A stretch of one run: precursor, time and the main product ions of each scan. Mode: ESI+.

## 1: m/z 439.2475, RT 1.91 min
# Mass	RelativeIntensity
263.1294	3
319.1943	100
320.1955	4
337.2060	14
379.2187	17
439.2481	11

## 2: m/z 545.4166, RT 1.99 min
# Mass	RelativeIntensity
104.1071	3
146.9808	2
265.1985	1
339.2918	1
340.2885	2
425.2864	1
441.1778	1
485.1057	1
485.1847	1
485.2611	7
486.2651	37
489.1648	1
527.4045	3
545.4144	100

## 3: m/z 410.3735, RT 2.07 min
# Mass	RelativeIntensity
59.0626	55
147.0787	2
149.0270	2
177.0922	2
262.9802	2
357.3146	2
369.2146	2
375.3211	3
392.3320	3
393.3055	2
410.3715	100

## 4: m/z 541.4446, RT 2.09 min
# Mass	RelativeIntensity
104.1039	11
184.0694	13
280.2326	13
281.2485	7
299.2460	15
319.2212	8
487.4051	9
488.4013	33
488.4276	11
505.4256	46
506.4253	100
523.4314	49
524.3362	15
524.4350	38

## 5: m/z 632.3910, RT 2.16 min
# Mass	RelativeIntensity
60.0835	1
102.1284	33
133.0690	1
281.2491	2
299.2554	2
531.2602	1
533.2861	1
573.4233	2
579.4550	1
614.3851	1
615.1899	3
615.5151	3
632.3892	100

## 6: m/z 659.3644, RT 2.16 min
# Mass	RelativeIntensity
87.0576	22
129.1021	100
345.2075	35
460.2659	12
463.2029	21
476.3427	10
553.2344	14
553.2560	16
581.2168	12
581.2468	21
599.2522	14
599.3394	8
618.1719	20
659.3722	29

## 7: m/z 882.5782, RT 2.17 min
# Mass	RelativeIntensity
195.1225	37
352.3187	21
377.3222	60
394.3540	100
397.2107	3
531.2753	12
531.2924	5
532.2670	5
532.2897	4
533.2757	5
554.2367	2
626.3969	3
822.4399	2
882.5785	12

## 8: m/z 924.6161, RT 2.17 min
# Mass	RelativeIntensity
195.1232	34
377.3270	61
394.3531	100
510.3609	11
531.2709	8
548.2722	3
618.1778	2
804.5491	3
924.6175	16

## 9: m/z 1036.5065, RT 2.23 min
# Mass	RelativeIntensity
119.0855	5
263.1287	2
307.1170	2
397.2033	6
411.1817	3
506.3607	21
531.2736	100
548.2999	45
1036.5037	32

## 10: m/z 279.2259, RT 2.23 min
# Mass	RelativeIntensity
98.9755	100
116.9873	6
149.0239	80
158.9962	98
159.0320	39
173.0510	4
177.0082	17
177.0421	13
201.0454	52
205.0872	9
219.0193	25
219.0540	29
237.0740	6
279.2265	23

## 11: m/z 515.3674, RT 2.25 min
# Mass	RelativeIntensity
184.0696	2
217.1766	3
247.1674	14
265.1783	20
273.1825	10
291.1938	8
453.1914	2
455.1913	6
455.3112	2
456.2873	2
456.2980	2
456.3152	9
498.4095	3
515.3711	100

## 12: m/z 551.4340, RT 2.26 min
# Mass	RelativeIntensity
119.0862	26
120.0885	14
121.0927	5
133.0675	5
238.1662	6
295.1936	93
309.1294	6
310.1347	4
313.2036	23
400.2039	5
414.1915	5
533.2542	3
534.2830	100
551.4301	81

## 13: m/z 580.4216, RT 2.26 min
# Mass	RelativeIntensity
107.0876	2
123.1107	3
147.1150	5
161.1321	5
184.0753	3
203.1819	2
215.1712	3
287.2794	2
369.3513	100
484.1065	2
520.2182	5
545.4358	4
562.4857	5
563.4535	5

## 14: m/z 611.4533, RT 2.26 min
# Mass	RelativeIntensity
278.2174	5
279.2311	11
280.2351	9
295.1942	100
313.2055	23
355.2180	9
403.3563	5
404.3582	5
540.4403	6
551.4392	72
558.4619	14
569.4334	7
576.4717	56
594.4829	46

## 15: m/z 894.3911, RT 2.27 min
# Mass	RelativeIntensity
498.1360	2
521.1376	6
594.1569	7
594.1760	4
638.1529	67
656.1641	26
894.3898	100

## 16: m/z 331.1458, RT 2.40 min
# Mass	RelativeIntensity
91.0558	27
92.0572	24
149.0221	28
150.0314	23
205.0892	32
205.0988	6
220.1246	82
235.1488	83
236.1180	12
251.1379	12
295.1968	38
313.1394	20
314.1497	31
331.1433	100

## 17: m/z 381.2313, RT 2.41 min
# Mass	RelativeIntensity
321.2084	100
322.2172	3
339.2207	13
340.2208	2
381.2282	11

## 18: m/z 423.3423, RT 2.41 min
# Mass	RelativeIntensity
240.0957	2
273.1605	2
282.1650	11
291.1725	3
321.1951	5
321.2104	26
322.2131	81
340.2202	16
363.2376	4
382.2364	11
387.3163	2
405.3679	5
423.3392	100

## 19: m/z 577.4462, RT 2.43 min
# Mass	RelativeIntensity
139.1094	7
185.1165	10
263.2346	7
279.2325	7
293.2497	5
321.2090	55
339.2173	9
375.3621	6
391.3562	16
417.3365	6
435.3446	12
541.4490	9
541.4665	9
559.4714	100

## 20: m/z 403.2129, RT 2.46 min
# Mass	RelativeIntensity
133.0980	1
147.1172	2
321.2060	22
343.1947	19
403.2106	100

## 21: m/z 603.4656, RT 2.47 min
# Mass	RelativeIntensity
291.1123	8
321.2079	89
323.2729	4
335.0991	4
339.2230	15
543.2871	3
603.4715	100

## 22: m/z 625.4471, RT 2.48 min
# Mass	RelativeIntensity
59.0628	4
184.0773	7
343.1949	6
343.2087	3
506.2957	3
524.3320	1
524.3685	34
563.3098	2
563.3256	2
565.4070	3
590.4727	6
605.2309	3
625.4388	100

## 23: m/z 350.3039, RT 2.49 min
# Mass	RelativeIntensity
89.0618	8
93.0678	2
133.0855	3
151.0966	23
333.2901	11
333.3087	2
350.3069	100

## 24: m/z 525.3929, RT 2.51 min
# Mass	RelativeIntensity
86.0975	3
104.1075	19
105.1107	5
125.0004	6
184.0736	100
185.0765	28
258.1083	2
342.3085	6
507.3633	43
523.6950	3

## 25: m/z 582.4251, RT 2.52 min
# Mass	RelativeIntensity
184.0726	12
241.0950	4
242.0997	4
283.1075	14
284.1102	15
295.1075	2
296.1070	3
300.2911	2
450.1991	3
464.2086	2
506.3624	6
523.2328	2
524.3691	100
582.4231	10

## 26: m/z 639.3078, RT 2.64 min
# Mass	RelativeIntensity
337.0263	2
338.0304	2
339.0279	2
393.0906	2
394.0903	2
395.0908	2
470.1228	1
471.1292	1
526.1840	5
527.1862	10
582.2451	9
583.2482	47
622.3130	4
639.3102	100

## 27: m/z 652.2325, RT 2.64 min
# Mass	RelativeIntensity
184.0716	2
321.2112	3
322.2216	5
579.2169	4
579.2375	3
582.2427	3
592.4835	3
635.2860	100
637.2882	8
643.3098	8
643.3325	4
644.3306	15

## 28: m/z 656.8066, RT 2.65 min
# Mass	RelativeIntensity
337.0247	3
394.0883	2
525.1803	5
526.1827	5
527.1843	10
581.2400	18
582.2452	10
583.2479	43
637.3027	47
638.3028	3
639.3102	100
640.3120	6
654.3279	6
656.8104	15

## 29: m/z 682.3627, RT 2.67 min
# Mass	RelativeIntensity
393.0858	1
469.1076	1
505.1679	1
525.1806	2
562.3026	1
581.2382	10
622.1948	1
622.3370	13
637.3017	19
652.3098	2
660.3082	1
680.1645	1
682.3594	100

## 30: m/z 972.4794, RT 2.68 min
# Mass	RelativeIntensity
581.2416	15
637.3021	100
638.3080	5
654.3296	32
972.4807	25

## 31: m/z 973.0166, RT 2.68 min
# Mass	RelativeIntensity
525.1768	3
581.2407	15
582.2435	6
637.3017	100
638.3071	53
639.3110	2
654.3293	28
655.3329	15

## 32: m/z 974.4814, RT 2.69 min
# Mass	RelativeIntensity
581.2410	15
582.2451	15
583.2509	7
637.3015	100
638.3060	97
639.3085	71
640.3113	24
644.3134	6
654.3279	20
655.3331	21
656.3374	15
657.3361	6
659.2811	23
974.4901	59

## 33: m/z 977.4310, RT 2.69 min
# Mass	RelativeIntensity
637.3026	2
638.3086	4
659.2866	100
660.2845	5
977.4379	92

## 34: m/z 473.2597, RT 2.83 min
# Mass	RelativeIntensity
59.0631	25
59.0772	5
413.2571	3
413.2744	5
473.2630	100

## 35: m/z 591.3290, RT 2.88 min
# Mass	RelativeIntensity
59.0625	20
60.0658	4
135.0782	3
279.2320	3
337.2319	7
339.2464	8
339.2612	7
441.3166	2
532.2878	5
555.4582	3
556.4404	14
573.4525	5
574.4480	4
591.3340	100

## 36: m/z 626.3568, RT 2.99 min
# Mass	RelativeIntensity
88.1125	25
165.0892	7
166.0928	7
431.3920	6
432.3926	13
433.3698	14
433.3962	22
506.2825	5
591.4955	5
606.2542	5
609.3681	7
609.4091	20
609.4645	8
626.3606	100

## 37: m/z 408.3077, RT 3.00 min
# Mass	RelativeIntensity
81.0195	15
149.0232	26
150.0861	6
178.1203	9
192.1355	6
206.1517	12
220.1659	7
221.1749	68
250.1776	100
266.1725	34
362.2994	17
391.2795	9
406.2896	22
408.3068	86

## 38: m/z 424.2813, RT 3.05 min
# Mass	RelativeIntensity
96.9933	3
167.0352	6
237.1492	42
239.1511	20
252.1350	5
265.1451	12
266.1495	17
323.2216	20
329.0459	4
339.0009	6
407.3057	8
407.3319	13
422.2793	20
424.2839	100

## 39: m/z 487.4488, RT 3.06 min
# Mass	RelativeIntensity
102.1274	100
341.2329	3
367.2704	6
487.4426	59

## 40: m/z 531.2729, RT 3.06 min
# Mass	RelativeIntensity
117.0700	2
119.0857	61
133.0652	10
135.0785	1
235.1503	4
237.1617	1
263.1275	10
279.1253	2
307.1178	4
397.2048	9
411.1823	5
531.2729	100

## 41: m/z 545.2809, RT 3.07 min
# Mass	RelativeIntensity
165.0301	3
183.0320	2
183.0432	18
229.0034	26
321.2441	12
327.1564	14
379.0933	3
379.1038	15
435.1714	100
485.2083	4
545.2843	19

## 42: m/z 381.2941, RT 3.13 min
# Mass	RelativeIntensity
260.9583	11
321.1218	2
323.2208	21
341.2303	22
363.3226	7
364.3038	4
381.2923	100

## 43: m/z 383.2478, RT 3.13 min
# Mass	RelativeIntensity
323.2251	100
341.2371	21
383.2463	21

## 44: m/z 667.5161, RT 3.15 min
# Mass	RelativeIntensity
309.2094	18
323.2248	75
327.2200	5
341.2361	21
383.2496	10
607.4939	69
625.5060	4
667.5165	100

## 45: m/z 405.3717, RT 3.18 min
# Mass	RelativeIntensity
55.0592	4
59.0638	2
67.0569	6
81.0807	5
95.0859	2
123.1151	4
323.2262	47
341.2362	16
345.2209	14
370.2681	4
387.3704	8
388.3188	2
405.3742	100

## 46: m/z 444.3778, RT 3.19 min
# Mass	RelativeIntensity
59.0624	55
309.2140	9
310.2121	20
323.2255	28
324.2293	100
327.1912	8
328.2313	7
341.2356	10
342.2382	26
381.3714	7
383.2359	6
384.2498	30
409.3579	4
444.3768	69

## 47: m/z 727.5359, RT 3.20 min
# Mass	RelativeIntensity
309.2112	13
323.2250	27
327.2176	4
341.2359	8
383.2484	9
443.2670	23
607.4941	37
625.5062	4
667.5182	100
727.5369	10

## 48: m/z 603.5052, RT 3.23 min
# Mass	RelativeIntensity
166.0229	1
219.1731	1
291.1107	4
323.2776	15
335.0935	1
384.1959	1
439.1985	2
481.2052	1
481.2269	1
483.1996	1
543.3849	1
559.2205	2
585.4948	4
603.4985	100

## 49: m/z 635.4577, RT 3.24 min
# Mass	RelativeIntensity
59.0625	6
250.1781	4
290.8897	1
329.2419	4
351.3067	7
353.1970	2
355.2180	14
373.2234	3
391.2834	1
575.3686	1
603.5060	1
617.4386	2
618.1624	7
635.4529	100

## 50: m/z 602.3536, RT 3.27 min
# Mass	RelativeIntensity
166.0203	2
184.0722	2
219.1732	4
384.1848	3
481.2053	1
482.2097	3
482.2292	1
500.2105	2
542.2239	2
542.3698	1
584.4010	1
584.4668	3
602.3536	100

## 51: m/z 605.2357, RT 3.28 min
# Mass	RelativeIntensity
275.1129	2
277.1251	1
321.1195	6
397.1896	3
415.2178	3
439.2019	4
441.2093	2
457.2272	1
459.1879	1
465.2352	1
485.2033	2
561.2183	1
561.2452	2
605.2333	100

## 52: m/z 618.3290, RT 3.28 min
# Mass	RelativeIntensity
88.1123	2
149.0227	1
228.2765	1
233.0775	1
337.2248	1
338.2372	2
391.2881	1
454.1767	1
500.1331	1
520.5229	1
559.1533	5
559.1752	2
600.4652	1
618.3255	100

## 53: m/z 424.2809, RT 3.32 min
# Mass	RelativeIntensity
237.1493	15
239.1515	9
266.1414	6
317.0178	2
323.2229	100
341.2352	19
383.2457	17
389.2636	3
389.3395	4
401.2676	3
407.2754	3
407.3429	3
424.2797	27

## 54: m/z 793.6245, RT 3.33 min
# Mass	RelativeIntensity
149.0213	9
219.1750	13
220.1689	8
221.1750	48
250.1771	37
266.1745	17
386.3246	11
391.2857	36
408.3082	100
449.4029	10
689.4948	13
733.4503	15
776.5858	18
793.6208	68

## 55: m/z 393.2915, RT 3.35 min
# Mass	RelativeIntensity
59.0653	5
149.0231	64
150.0255	44
151.0280	43
167.0307	6
168.0359	9
207.2113	5
234.2084	16
235.2015	9
235.2130	7
281.1602	5
352.3008	19
352.3157	31
393.2889	100

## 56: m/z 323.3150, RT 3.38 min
# Mass	RelativeIntensity
56.9644	1
98.9767	4
158.9932	6
211.0992	3
225.1189	2
262.9730	3
323.3121	100

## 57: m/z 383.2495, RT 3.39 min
# Mass	RelativeIntensity
59.0603	2
309.2021	4
322.9914	2
323.2244	100
323.3160	2
324.2323	8
327.2123	2
341.2352	24
383.2535	18

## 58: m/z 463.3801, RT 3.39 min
# Mass	RelativeIntensity
137.0610	4
177.0921	9
342.0144	3
381.2950	3
403.3614	3
405.2237	12
417.3837	4
422.3643	5
427.3340	4
427.3656	9
445.3691	40
446.1192	4
446.3824	4
463.3777	100

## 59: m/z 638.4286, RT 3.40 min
# Mass	RelativeIntensity
59.0628	25
165.0324	3
337.0192	5
353.1766	4
354.1920	8
393.0892	1
487.2919	1
518.3665	1
525.1719	1
526.1931	4
582.2571	12
582.2907	7
621.3223	4
638.4240	100

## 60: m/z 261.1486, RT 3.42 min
# Mass	RelativeIntensity
98.9763	100
99.9794	11
140.0027	18
141.0070	18
141.0357	26
158.9986	44
159.0334	3
159.9921	5
160.0404	19
201.0250	7
201.0630	7
220.0607	16
261.1448	24

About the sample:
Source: Homo sapiens
Clinical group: Coats disease
Project: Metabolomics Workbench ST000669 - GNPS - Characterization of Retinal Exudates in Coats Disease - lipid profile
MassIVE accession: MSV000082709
